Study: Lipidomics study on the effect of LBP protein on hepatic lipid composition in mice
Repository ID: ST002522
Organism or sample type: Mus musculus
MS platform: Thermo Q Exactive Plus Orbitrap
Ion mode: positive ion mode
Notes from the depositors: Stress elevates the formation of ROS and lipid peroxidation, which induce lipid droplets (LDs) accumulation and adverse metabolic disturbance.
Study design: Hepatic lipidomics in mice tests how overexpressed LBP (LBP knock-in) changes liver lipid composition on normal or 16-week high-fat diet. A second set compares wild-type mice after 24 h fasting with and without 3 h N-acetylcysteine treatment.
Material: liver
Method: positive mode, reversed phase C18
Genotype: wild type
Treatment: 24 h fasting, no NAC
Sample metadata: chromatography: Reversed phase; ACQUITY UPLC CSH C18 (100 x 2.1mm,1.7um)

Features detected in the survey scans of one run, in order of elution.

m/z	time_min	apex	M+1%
835.621	14.69	1.7e6	71
876.707	14.69	1.4e6	60
958.747	14.69	1.0e6	-
903.819	14.71	7.7e5	-
939.703	14.71	5.8e5	-
790.688	14.73	1.0e7	48
895.676	14.73	4.7e6	63
767.615	14.73	3.4e6	51
846.754	14.73	2.4e6	57
934.743	14.73	2.1e6	70
832.700	14.73	1.9e6	63
911.651	14.73	1.7e6	63
919.810	14.73	1.1e6	-
1097.322	14.73	8.8e5	-
988.792	14.73	6.6e5	80
869.661	14.75	5.8e6	61
1054.296	14.75	5.0e6	102
948.801	14.75	2.6e6	-
894.742	14.75	2.6e6	-
1082.314	14.75	2.5e6	85
885.636	14.75	2.1e6	62
1081.307	14.75	1.9e6	-
832.738	14.75	1.5e6	56
966.807	14.75	1.3e6	53
858.757	14.75	1.1e6	55
961.759	14.75	8.8e5	-
724.645	14.75	8.1e5	36
816.700	14.77	1.1e7	43
1515.004	14.77	7.1e6	95
872.770	14.77	2.4e6	60
794.639	14.77	2.3e6	-
850.690	14.77	2.3e6	56
862.745	14.77	1.8e6	-
647.503	14.77	1.8e6	43
1497.976	14.77	1.7e6	94
765.780	14.77	1.5e6	56
858.712	14.77	1.3e6	65
1448.965	14.77	1.0e6	-
751.765	14.77	1.0e6	50
1519.954	14.77	9.2e5	80
893.659	14.77	8.4e5	-
839.695	14.79	1.2e7	-
646.649	14.79	5.6e6	48
898.785	14.79	3.6e6	-
884.772	14.79	2.0e6	65
750.660	14.79	2.0e6	56
686.642	14.79	1.3e6	-
778.689	14.79	8.4e5	-
859.620	14.79	7.3e5	-
874.729	14.79	5.4e5	-
844.729	14.81	2.8e6	25
921.692	14.83	7.8e6	63
937.667	14.83	2.7e6	67
972.858	14.85	2.5e6	88
909.693	14.85	8.1e5	47
971.708	14.88	9.0e6	69
987.683	14.88	3.0e6	63
1050.848	14.88	2.6e6	95
958.842	14.88	2.1e6	71
1036.833	14.88	2.0e6	87
241.685	14.88	1.5e6	-
241.936	14.88	1.1e6	-
1022.812	14.88	1.0e6	-
765.576	14.88	9.7e5	33
1008.795	14.88	9.4e5	-
906.845	14.88	7.7e5	-
930.795	14.88	7.1e5	-
929.790	14.88	6.2e5	-
914.778	14.90	1.3e7	66
845.661	14.90	4.8e6	62
998.872	14.90	1.9e6	65
861.636	14.90	1.4e6	57
984.858	14.90	1.1e6	84
804.703	14.90	9.8e5	-
970.839	14.90	7.1e5	-
1541.018	14.90	5.6e5	87
886.746	14.92	9.9e6	57
1042.785	14.92	4.2e6	94
942.808	14.92	4.2e6	63
876.711	14.92	1.2e6	-
932.731	14.92	7.0e5	-
690.783	14.92	6.8e5	-
871.676	14.94	7.2e6	51
887.650	14.94	2.5e6	57
941.795	14.94	2.5e6	-
1474.976	14.94	2.2e6	-
994.842	14.94	1.7e6	62
980.826	14.94	1.3e6	77
1397.946	14.94	8.8e5	95
570.457	14.94	8.0e5	-
649.518	14.94	7.2e5	-
969.826	14.94	6.3e5	-
1491.003	14.96	9.7e6	93
990.753	14.96	5.9e6	84
1414.971	14.96	3.2e6	105
623.503	14.96	2.6e6	46
974.814	14.96	2.3e6	61
1518.022	14.96	2.1e6	-
369.351	14.96	2.1e6	-
836.732	14.96	1.9e6	51
